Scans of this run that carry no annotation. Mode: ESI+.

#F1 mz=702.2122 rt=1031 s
      mass norm. int.
---------------------
   109.862         16
   111.077         15
   133.086        100
   205.139         18
   227.200         68
   301.070         16
   316.372         22
   348.140         22
   373.958         22
   504.218         20
   573.991         22
   602.011         17
   639.605         22

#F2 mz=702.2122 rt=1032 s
      mass norm. int.
---------------------
   431.398          6
   503.326         38
   613.495          9
   617.106         15
   618.072          6
   641.614         14
   642.491         12
   643.597         10
   658.718          8
   666.735          7
   667.504          7
   683.727         38
   684.492         46
   685.440        100

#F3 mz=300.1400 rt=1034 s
      mass norm. int.
---------------------
   123.072          9
   193.927          7
   205.254          9
   228.260         17
   240.250         37
   241.180         18
   242.120         12
   255.196         18
   258.253         22
   265.093          9
   270.080         25
   282.198         56
   283.133        100
   300.136         83

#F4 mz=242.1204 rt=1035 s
      mass norm. int.
---------------------
   106.049         13
   110.074         12
   157.058         19
   168.186         12
   169.157         28
   182.194         99
   183.130         29
   195.930         29
   200.160         13
   207.157         13
   210.155         12
   214.092         12
   224.219        100
   225.188         80

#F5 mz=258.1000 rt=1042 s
      mass norm. int.
---------------------
   108.052          3
   110.098          4
   141.123          6
   157.087          4
   184.035          8
   198.061         10
   204.870          5
   212.091          7
   213.170          5
   214.972          3
   216.079         10
   222.991          6
   239.895         46
   241.126        100

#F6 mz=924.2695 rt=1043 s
      mass norm. int.
---------------------
   149.045         17
   207.032          5
   223.064         17
   225.044         10
   266.998         14
   281.051         25
   285.010         33
   299.061         20
   341.017         40
   355.070        100
   359.029         31
   371.104          3
   415.039          3
   429.088         13

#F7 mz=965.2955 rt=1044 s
      mass norm. int.
---------------------
   623.182         13
   679.334         13
   743.217         19
   744.059         17
   756.548         17
   786.252         17
   827.262         12
   831.325         14
   880.389         24
   903.574         14
   905.577         21
   946.894        100
   947.786         52
   948.584         26

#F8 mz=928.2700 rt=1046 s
      mass norm. int.
---------------------
   341.103         11
   355.100         20
   356.091         19
   357.086         32
   358.007         14
   371.255         12
   373.109         15
   429.010         24
   430.067         24
   431.055         70
   432.133         28
   433.136         24
   892.348         26
   893.209        100

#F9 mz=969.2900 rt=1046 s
      mass norm. int.
---------------------
   469.933         13
   649.731         15
   825.581         15
   827.076         19
   832.042         24
   836.788         18
   849.685         16
   884.068         29
   885.050         46
   891.831         14
   906.388         38
   925.274         17
   927.374         21
   951.689        100

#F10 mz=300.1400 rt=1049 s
      mass norm. int.
---------------------
   114.080         39
   124.060         12
   136.968         22
   198.071         11
   199.100         23
   215.014         25
   222.124         34
   227.170         49
   240.173         43
   255.224         27
   258.213         21
   265.263         29
   282.162         87
   283.285        100

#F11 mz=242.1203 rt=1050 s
      mass norm. int.
---------------------
    81.024         18
   112.032          7
   128.082         16
   164.177         21
   169.048         15
   178.053          8
   181.164         23
   182.049         40
   183.052         26
   184.165         11
   210.027          7
   211.800         10
   224.210        100
   225.169         39

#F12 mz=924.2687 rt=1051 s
      mass norm. int.
---------------------
   115.982          8
   149.045         15
   223.064         15
   225.043         17
   236.997          6
   266.999         18
   281.051         41
   285.010         40
   299.061         22
   341.017         53
   355.070        100
   359.029         27
   429.092          8
   512.294          8

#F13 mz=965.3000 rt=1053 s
      mass norm. int.
---------------------
   359.271         19
   457.429         18
   629.545         20
   781.326         20
   833.195         33
   850.777         19
   866.287         19
   879.702         23
   880.674         32
   906.908         18
   932.900         22
   946.363         18
   947.584        100
   948.789         38

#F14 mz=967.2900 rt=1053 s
      mass norm. int.
---------------------
   315.354         29
   403.209         52
   550.147         27
   712.754         31
   753.421         46
   770.541         49
   790.734         33
   843.486         30
   882.214         60
   907.525         26
   908.715         67
   931.556         43
   949.115        100
   950.008         62

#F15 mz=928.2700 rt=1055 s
      mass norm. int.
---------------------
   341.029         15
   356.112         16
   357.117         33
   358.061         18
   373.114         19
   429.064         24
   430.096         26
   431.121         66
   432.157         23
   842.936         18
   843.692         26
   891.901         31
   893.001        100
   910.755         91

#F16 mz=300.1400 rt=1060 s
      mass norm. int.
---------------------
   155.975         12
   172.176         14
   189.073         14
   190.213         14
   212.203         20
   215.266         14
   239.290         14
   241.104         29
   242.094         26
   254.123         12
   258.154         12
   265.210         28
   268.053         16
   283.108        100

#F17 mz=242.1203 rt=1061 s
      mass norm. int.
---------------------
    81.005         12
    99.001         11
   112.107         14
   140.023         10
   168.985         14
   182.153         79
   183.216         14
   186.016          9
   195.225          8
   196.053         19
   200.029         17
   214.150         15
   224.155        100
   225.204         43

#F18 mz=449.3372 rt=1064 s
      mass norm. int.
---------------------
   335.125          8
   337.306          6
   349.237          7
   361.341         10
   365.026         10
   375.188          7
   389.180         25
   390.068         10
   391.289         18
   403.214          8
   407.378          7
   431.289        100
   432.306         15
   440.452         11

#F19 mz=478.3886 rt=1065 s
      mass norm. int.
---------------------
   297.124         22
   342.984         15
   348.387         12
   349.192         20
   357.128         19
   392.884         20
   405.104         18
   418.173         18
   419.090         36
   420.142         21
   460.284        100
   461.156         54
   461.997         14
   478.384         34

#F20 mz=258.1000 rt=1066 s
      mass norm. int.
---------------------
    85.105          8
   168.149         11
   172.199          5
   183.955          6
   186.057          7
   197.118          5
   198.151         19
   199.013          8
   211.002          6
   213.867          7
   230.028          5
   239.105          5
   240.109         41
   241.111        100

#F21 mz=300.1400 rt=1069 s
      mass norm. int.
---------------------
   100.095          6
   110.127          6
   137.057         12
   152.862          9
   154.119         15
   171.113          5
   198.120          7
   208.099         16
   239.991         32
   244.135         21
   250.029         23
   254.099         16
   282.068         42
   283.184        100

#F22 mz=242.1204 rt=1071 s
      mass norm. int.
---------------------
    81.083         16
   122.115         23
   126.891          9
   154.961          8
   169.025         10
   182.000         82
   183.104         10
   184.095         16
   200.050         19
   206.026         22
   220.051          9
   223.105         12
   224.078        100
   225.115         67

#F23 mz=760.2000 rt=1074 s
      mass norm. int.
---------------------
   149.045          7
   184.073         73
   207.030          8
   223.064         41
   225.043         23
   266.999         14
   281.051         53
   285.009         21
   299.061         39
   341.017         15
   355.070        100
   359.029         15
   371.104          6
   429.088         13

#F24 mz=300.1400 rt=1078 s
      mass norm. int.
---------------------
    99.032          9
   103.007          4
   123.126          6
   124.010          4
   141.150          3
   170.087          4
   209.136          4
   212.199          3
   239.990          9
   241.004          4
   254.263          6
   258.729          5
   282.273         21
   283.220        100

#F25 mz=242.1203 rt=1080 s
      mass norm. int.
---------------------
    88.088          7
    95.030         10
   139.081          7
   142.095         11
   169.052         19
   170.121         12
   172.046          7
   182.037         84
   206.191         22
   213.046         16
   214.271          7
   223.179         16
   224.193        100
   225.199         32

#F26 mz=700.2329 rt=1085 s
      mass norm. int.
---------------------
   149.045          7
   207.033          2
   223.064         20
   225.043          9
   266.999         12
   281.051         33
   285.010         20
   297.082          3
   299.062         21
   341.017         28
   355.070        100
   359.029         19
   371.103          7
   429.087         10

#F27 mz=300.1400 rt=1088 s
      mass norm. int.
---------------------
    73.103          7
    99.102          8
   100.000          6
   125.104         16
   180.126         12
   196.148          6
   198.988         12
   221.881         14
   232.266         13
   239.991         28
   248.206          7
   272.093         22
   282.132         44
   283.169        100

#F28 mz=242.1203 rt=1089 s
      mass norm. int.
---------------------
    81.018         19
    98.121          9
   123.066          8
   140.124          9
   143.014          8
   162.170          8
   169.122         17
   182.040         72
   182.927         11
   184.168         12
   200.046         21
   214.106         28
   224.275        100
   225.194         16

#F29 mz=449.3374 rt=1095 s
      mass norm. int.
---------------------
   106.998         33
   120.059         31
   123.116        100
   151.149         43
   158.841         32
   177.166         32
   209.149         34
   328.834         93
   371.197         43

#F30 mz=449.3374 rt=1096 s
      mass norm. int.
---------------------
   277.184          5
   291.215          4
   319.285          8
   337.371          5
   361.205          9
   363.972          5
   365.035          7
   389.253         21
   391.366         11
   403.368         10
   407.865          6
   413.397          7
   431.309        100
   432.335         22

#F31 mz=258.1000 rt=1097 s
      mass norm. int.
---------------------
   105.005          6
   145.104          7
   158.011         12
   163.127         16
   168.186          6
   173.137         14
   184.105          6
   191.208          6
   199.168          7
   214.241          8
   216.023         29
   239.095          9
   241.295        100
   243.187          8

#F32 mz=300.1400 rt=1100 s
      mass norm. int.
---------------------
    81.079          5
   105.102          9
   109.046          5
   121.032          8
   146.090         16
   167.994         33
   181.072         18
   183.929          6
   239.929         44
   258.092          9
   258.894         13
   265.052          9
   282.201         26
   283.219        100

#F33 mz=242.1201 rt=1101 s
      mass norm. int.
---------------------
    80.982          8
   128.102          5
   134.958          6
   138.865         10
   141.983          7
   180.105          7
   181.871         60
   184.167          5
   185.086          5
   189.048          5
   196.125         14
   205.843         10
   224.146        100
   225.106         23

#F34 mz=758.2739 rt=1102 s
      mass norm. int.
---------------------
   149.045         13
   184.073        100
   221.084         11
   225.043          5
   281.051         20
   283.262          6
   285.012          5
   299.062         13
   341.017         19
   355.069         24
   357.143          5
   359.030         12
   415.036         11
   429.094          4

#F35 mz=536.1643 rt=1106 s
      mass norm. int.
---------------------
   147.066         14
   149.045         49
   167.056          6
   221.084         13
   223.064         10
   239.095          5
   281.051        100
   299.062         68
   326.966         12
   341.018         16
   344.977         16
   359.029         12
   415.037         55
   503.107          4

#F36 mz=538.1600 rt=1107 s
      mass norm. int.
---------------------
   147.066         26
   149.045         79
   151.041         20
   221.084         16
   281.051         88
   282.051         43
   283.048        100
   299.061         61
   300.062         26
   301.059         71
   328.963         17
   343.015         21
   346.974         23
   417.035         96

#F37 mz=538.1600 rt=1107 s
      mass norm. int.
---------------------
   281.064         11
   282.079          4
   283.071         13
   299.141          2
   301.071          3
   504.299          5
   505.103         48
   520.141          8
   521.090        100

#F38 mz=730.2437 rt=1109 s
      mass norm. int.
---------------------
   237.075         17
   311.063          2
   680.362          9
   681.156        100

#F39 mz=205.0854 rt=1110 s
      mass norm. int.
---------------------
   123.865          4
   159.114          6
   163.113          8
   177.091          5
   192.979          6
   194.977          6
   194.997          8
   205.086        100

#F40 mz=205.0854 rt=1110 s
      mass norm. int.
---------------------
   104.062         15
   105.060          9
   109.143          3
   111.082          3
   141.100          3
   145.015          6
   146.978          3
   148.939        100
   161.122          6
   164.032         10
   177.163          3
   187.026         18
   193.901          7
   194.954          8

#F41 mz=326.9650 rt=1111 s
      mass norm. int.
---------------------
   132.995         40
   136.947         33
   177.214         29
   182.901         33
   221.267         28
   235.255         43
   239.137         28
   251.142        100
   253.302         33
   267.282         79
   283.316         30
   285.224         29
   308.288         68
   309.237         92

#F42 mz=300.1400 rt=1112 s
      mass norm. int.
---------------------
   123.004          8
   136.981          6
   168.047          8
   190.108          5
   194.999         10
   240.137         25
   242.052         11
   243.089          8
   254.318          8
   255.307          8
   258.262         10
   265.229          6
   282.144         36
   283.085        100

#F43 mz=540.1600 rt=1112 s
      mass norm. int.
---------------------
   149.045         53
   151.041         41
   281.051         27
   282.051         22
   283.048        100
   284.049         34
   285.046         41
   300.062         18
   301.059         74
   302.059         20
   303.056         27
   417.036         30
   418.034         24
   419.033         81

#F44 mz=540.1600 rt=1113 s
      mass norm. int.
---------------------
   280.985          2
   281.991          3
   282.978         12
   283.984          4
   285.030          5
   301.056          2
   506.189          3
   507.036         47
   522.176          8
   523.063        100

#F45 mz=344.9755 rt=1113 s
      mass norm. int.
---------------------
   102.078          5
   104.992        100
   123.041         12
   137.057          9
   160.842          5
   183.061          5
   197.078         15
   205.849          5
   225.277          4
   262.981         78
   271.114         10

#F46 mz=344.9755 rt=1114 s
      mass norm. int.
---------------------
   123.018         22
   197.096         16
   211.167         12
   227.209         12
   230.024         10
   263.121        100
   271.115         43
   272.787         15
   285.163         12
   287.045         10
   309.284          9
   315.910         10
   327.341         56
   328.266         23

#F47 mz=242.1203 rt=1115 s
      mass norm. int.
---------------------
   106.069          6
   107.005         12
   153.832          6
   159.150          6
   182.097         76
   183.141         15
   195.124          8
   196.198         18
   198.219         13
   200.023         22
   206.149          8
   213.994         12
   224.257        100
   225.246         27

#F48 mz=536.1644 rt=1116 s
      mass norm. int.
---------------------
   147.066         15
   149.045         51
   167.056          6
   221.084         15
   223.064         11
   239.095          4
   281.051        100
   299.061         69
   326.966         12
   341.017         16
   344.976         16
   359.028         12
   415.037         53
   503.107          4

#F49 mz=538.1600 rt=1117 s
      mass norm. int.
---------------------
   147.066         23
   149.045         83
   151.042         16
   221.084         16
   281.051         83
   282.052         40
   283.048        100
   299.061         57
   300.062         30
   301.059         65
   343.016         21
   346.974         19
   361.026         15
   417.035         98

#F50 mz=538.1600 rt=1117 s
      mass norm. int.
---------------------
   281.096          9
   282.003          5
   283.059         13
   298.995          4
   301.069          2
   504.375          5
   505.086         43
   520.017          7
   521.101        100

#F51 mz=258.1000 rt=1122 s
      mass norm. int.
---------------------
   123.025          5
   164.961          9
   186.062         20
   196.222          7
   198.116         26
   199.024         15
   213.148          6
   215.268          8
   216.215          8
   217.053         11
   222.107         11
   239.246         10
   240.144         55
   241.187        100

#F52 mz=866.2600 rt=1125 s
      mass norm. int.
---------------------
   280.967         11
   355.015         68
   356.001         38
   357.006         54
   373.078         13
   428.986         12
   430.073         11
   430.991         16
   503.098         20
   505.112         18
   579.110         12
   815.687         19
   817.006        100
   831.138         34

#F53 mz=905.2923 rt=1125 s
      mass norm. int.
---------------------
   341.222          6
   385.098          8
   429.153          6
   458.959          8
   591.132          8
   775.593          7
   820.068         13
   821.115          7
   831.491          7
   844.800          9
   868.576          7
   886.538          8
   887.606        100
   888.695         43

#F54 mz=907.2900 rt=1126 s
      mass norm. int.
---------------------
   255.048         26
   295.127         33
   356.126         35
   386.291         41
   457.380         29
   644.515         44
   770.981         49
   775.610         69
   821.881        100
   844.585         34
   847.711         81
   863.447         34
   864.684         29
   889.788         48

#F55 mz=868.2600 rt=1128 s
      mass norm. int.
---------------------
   355.032         28
   356.059         20
   357.043         47
   358.114         18
   359.071         20
   429.086         12
   430.997         12
   432.060         14
   505.117         15
   506.032         14
   581.100         16
   807.938         10
   818.942        100
   833.265         25

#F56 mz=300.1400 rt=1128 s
      mass norm. int.
---------------------
    99.023         13
   164.850         14
   168.051         35
   199.174         33
   200.082         35
   228.202         21
   240.111         45
   240.972         16
   242.730         13
   256.083         10
   265.036         21
   277.156         19
   281.997         49
   283.147        100

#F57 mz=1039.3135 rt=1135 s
      mass norm. int.
---------------------
   400.219         28
   492.959        100
   519.355         38
   542.190         30
   691.683         35
   719.492         15
   765.652         15
   802.539         12
   804.801         64
   918.705         12
   955.338         41
   984.378         60
   998.147         19
  1021.844         24

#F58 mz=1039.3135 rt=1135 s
      mass norm. int.
---------------------
   299.027         19
   705.187         20
   741.958         17
   844.236         21
   868.731         14
   895.785         19
   903.364         55
   922.267         20
   949.631         21
   954.435         32
   976.830         22
   979.849         29
   994.661         21
  1021.549        100

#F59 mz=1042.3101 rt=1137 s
      mass norm. int.
---------------------
   355.100         22
   440.328         17
   820.069         13
   855.500         55
   928.536          8
   942.829         35
   982.689         66
  1024.516         94
  1025.969        100

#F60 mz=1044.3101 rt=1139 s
      mass norm. int.
---------------------
   513.751         28
   616.764         23
   783.817         21
   904.860         36
   938.057         22
   959.427         65
   968.282         20
   983.988         42
   986.269         31
   993.032         33
   993.639         23
  1025.864         59
  1026.763        100
  1027.960         47

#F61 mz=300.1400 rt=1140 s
      mass norm. int.
---------------------
   169.031         13
   195.220         24
   200.119          9
   206.173         22
   210.896          8
   240.084         60
   240.940          9
   245.072         15
   254.288         19
   264.209         31
   265.128          9
   267.822         27
   282.124         70
   283.203        100

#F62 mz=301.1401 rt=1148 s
      mass norm. int.
---------------------
   112.065          8
   164.867          7
   168.942          4
   170.854          4
   194.236          5
   197.155         11
   229.020          4
   240.238        100
   241.190         15
   244.961          5
   255.138          4
   259.189          7
   283.237         25
   284.279         13

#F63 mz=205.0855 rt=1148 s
      mass norm. int.
---------------------
   123.996          5
   141.058          5
   142.084          5
   205.086        100

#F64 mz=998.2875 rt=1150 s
      mass norm. int.
---------------------
   355.242         21
   429.106         54
   503.158         27
   681.445         31
   698.968         34
   877.939         21
   898.005         28
   909.817         25
   913.305        100
   938.963         25
   940.358         64
   963.182         36
   979.825         24
   980.879         35

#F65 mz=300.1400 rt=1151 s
      mass norm. int.
---------------------
   100.093         15
   158.982         22
   169.149         15
   198.934         24
   212.029         13
   242.096         20
   251.036         14
   254.069         14
   258.110         24
   259.188         16
   272.272         15
   282.291         79
   283.279        100
   284.060         11

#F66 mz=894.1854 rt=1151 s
      mass norm. int.
---------------------
   147.065         22
   149.045         84
   174.067         27
   220.951         24
   221.085         62
   312.929         22
   377.711         24
   430.897         24
   460.945         34
   534.972         46
   549.897         23
   594.935         89
   638.957         21
   668.961        100

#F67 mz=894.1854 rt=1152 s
      mass norm. int.
---------------------
   622.994          3
   683.013          4
   757.043         11
   770.465          2
   771.160          7
   787.011          5
   845.012         26
   857.720          4
   859.067        100
   860.269          3
   861.120         14
   875.654          6
   877.000         41
   877.766          2

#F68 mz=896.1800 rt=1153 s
      mass norm. int.
---------------------
   758.091          2
   759.051         11
   773.054         14
   789.081         13
   811.527          4
   835.676          3
   836.737          2
   846.171          5
   847.095         28
   860.187         13
   861.093        100
   863.095         12
   877.508          9
   878.981         59

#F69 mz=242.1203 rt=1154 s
      mass norm. int.
---------------------
    95.109         11
   121.006         10
   121.889          8
   170.105         12
   175.074          9
   181.993         78
   183.164         23
   184.228          7
   199.783         34
   201.103          8
   206.262         14
   214.116         13
   224.167        100
   225.158         65

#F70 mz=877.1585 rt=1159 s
      mass norm. int.
---------------------
   577.556         18
   689.274         13
   759.625         11
   770.986         38
   771.853         11
   787.269         14
   792.436         40
   816.407         25
   817.709         29
   819.799         24
   858.883         93
   859.675        100
   860.576         42
   871.180         19

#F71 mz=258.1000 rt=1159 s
      mass norm. int.
---------------------
   142.175          5
   169.021          9
   170.102          5
   178.998          9
   186.002          7
   199.082         16
   212.137          9
   212.989          8
   214.035          5
   216.138          6
   221.926         13
   223.231          9
   240.160         46
   241.131        100

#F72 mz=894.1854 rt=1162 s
      mass norm. int.
---------------------
   545.462          3
   683.047          3
   756.989          4
   770.911         52
   786.904         67
   805.515          3
   809.476          8
   831.212          3
   845.101         17
   858.877         11
   861.048          5
   875.758         20
   876.854        100
   877.707          5

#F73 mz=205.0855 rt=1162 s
      mass norm. int.
---------------------
   104.072         15
   109.085          3
   111.135          2
   145.063          5
   148.995        100
   159.072          4
   161.168          6
   163.109         13
   163.967         10
   177.189          4
   187.045         20

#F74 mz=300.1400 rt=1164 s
      mass norm. int.
---------------------
   181.184         20
   225.258         24
   235.839         14
   238.230         28
   239.939         49
   242.107         38
   245.046         48
   256.099         34
   258.923         13
   266.235         12
   272.090         30
   282.141        100
   283.212         81
   284.093         12

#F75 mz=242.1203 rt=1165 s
      mass norm. int.
---------------------
    80.989          8
   108.955          9
   123.014          9
   129.998          9
   157.167         10
   181.211         20
   181.987         63
   183.038         27
   196.166         12
   200.035         28
   206.036         22
   209.958         12
   224.045        100
   225.141         72

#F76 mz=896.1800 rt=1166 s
      mass norm. int.
---------------------
   641.455          7
   739.480          8
   763.226          6
   772.103         10
   773.048         17
   788.401         12
   789.133         21
   811.249         27
   837.624         15
   851.522          9
   860.930         17
   862.826         13
   877.573         58
   878.740        100

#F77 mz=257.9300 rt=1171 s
      mass norm. int.
---------------------
    97.046          9
   113.142          5
   183.041          7
   185.089         15
   198.121         25
   199.048         16
   211.998          9
   213.173         13
   215.122         21
   216.116         20
   230.135          5
   239.234         38
   240.176         46
   241.204        100

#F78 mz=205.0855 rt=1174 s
      mass norm. int.
---------------------
   104.070         14
   105.074         10
   116.985          5
   149.132          5
   152.133          4
   163.112         10
   197.013          7
   205.086        100

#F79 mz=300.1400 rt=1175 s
      mass norm. int.
---------------------
    89.030          7
   112.079          5
   116.009         10
   123.982          7
   142.865          6
   167.979         11
   188.185         19
   198.128          9
   240.094         22
   254.285          6
   257.187         11
   258.271          7
   282.047        100
   283.160         45

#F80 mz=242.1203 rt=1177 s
      mass norm. int.
---------------------
   112.106         19
   130.063          8
   138.043         15
   163.116         10
   165.085         13
   180.996         12
   181.987        100
   183.190         23
   200.169         22
   200.946         21
   205.132         13
   206.183         36
   224.116         98
   225.114         36

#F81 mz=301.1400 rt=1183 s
      mass norm. int.
---------------------
    97.060          6
   159.098         10
   171.170          7
   178.930          8
   198.846          8
   227.268         12
   229.164         11
   240.252        100
   241.179         28
   245.128         29
   259.282          6
   260.320          6
   273.265          7
   283.292         24

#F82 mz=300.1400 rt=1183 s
      mass norm. int.
---------------------
   104.915         15
   106.099         22
   127.952         21
   151.012         14
   166.092         22
   192.165         21
   211.999         43
   240.067         78
   254.227         18
   255.921         14
   265.014         23
   282.244         74
   283.181        100
   284.068         17

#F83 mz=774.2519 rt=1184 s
      mass norm. int.
---------------------
   149.045          8
   207.032          3
   221.084          3
   223.064         12
   225.043          8
   266.999         14
   281.051         29
   285.010         25
   299.061         21
   341.018         30
   355.070        100
   359.028         23
   371.102          6
   429.088         10

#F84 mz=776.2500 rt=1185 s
      mass norm. int.
---------------------
   149.045         18
   223.064         22
   266.999         15
   281.051         38
   285.010         30
   287.006         16
   299.063         21
   341.018         29
   343.016         24
   355.070        100
   356.070         56
   357.067         75
   359.028         17
   361.026         17

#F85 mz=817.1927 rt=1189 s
      mass norm. int.
---------------------
   221.044          7
   609.012         10
   622.965         25
   697.078         21
   710.972        100
   726.951         44
   731.716          7
   732.889         11
   757.463         17
   773.192          6
   785.025         18
   798.739         55
   799.521         50
   800.631         22

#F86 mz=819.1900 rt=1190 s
      mass norm. int.
---------------------
   281.055         18
   625.026         27
   698.986         46
   712.347         21
   713.117        100
   727.982         18
   729.087         71
   734.109         32
   758.619         26
   759.319         25
   786.881         55
   800.876         88
   801.617         49
   802.582         18

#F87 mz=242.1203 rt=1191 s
      mass norm. int.
---------------------
   115.132         10
   124.010         13
   133.033         18
   142.102         10
   182.062         73
   182.928         31
   184.953         13
   197.169         12
   201.102         17
   206.136         16
   214.016         12
   223.059         11
   224.157        100
   225.148         32

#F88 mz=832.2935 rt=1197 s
      mass norm. int.
---------------------
   281.052         41
   341.094         10
   355.016         39
   371.102         12
   429.110         34
   445.190          9
   503.035        100
   519.105         12
   739.948         14
   741.170         51
   743.986         10
   747.274          9
   814.585         19
   815.623         16

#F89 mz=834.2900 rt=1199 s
      mass norm. int.
---------------------
   355.005         42
   357.073         20
   371.043         34
   429.050         38
   431.077         28
   503.011         39
   504.050         22
   505.044         87
   742.918         77
   749.173         34
   774.374         20
   815.637         31
   816.531         70
   817.347        100

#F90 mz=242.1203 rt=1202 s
      mass norm. int.
---------------------
   127.992          8
   149.024          9
   169.099          7
   171.136          8
   181.080          9
   182.021         85
   183.185         22
   184.140         25
   197.078         11
   199.178         34
   200.063         20
   223.222         13
   224.150        100
   225.062         32

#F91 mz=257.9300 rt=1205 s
      mass norm. int.
---------------------
   137.080         10
   138.020         18
   145.986         11
   168.076         16
   172.031         10
   186.154         11
   197.128         12
   197.982         16
   200.148         12
   213.104         15
   229.067         11
   239.157         40
   240.163        100
   241.207         98

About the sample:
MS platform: LTQ Velos ETD
Sample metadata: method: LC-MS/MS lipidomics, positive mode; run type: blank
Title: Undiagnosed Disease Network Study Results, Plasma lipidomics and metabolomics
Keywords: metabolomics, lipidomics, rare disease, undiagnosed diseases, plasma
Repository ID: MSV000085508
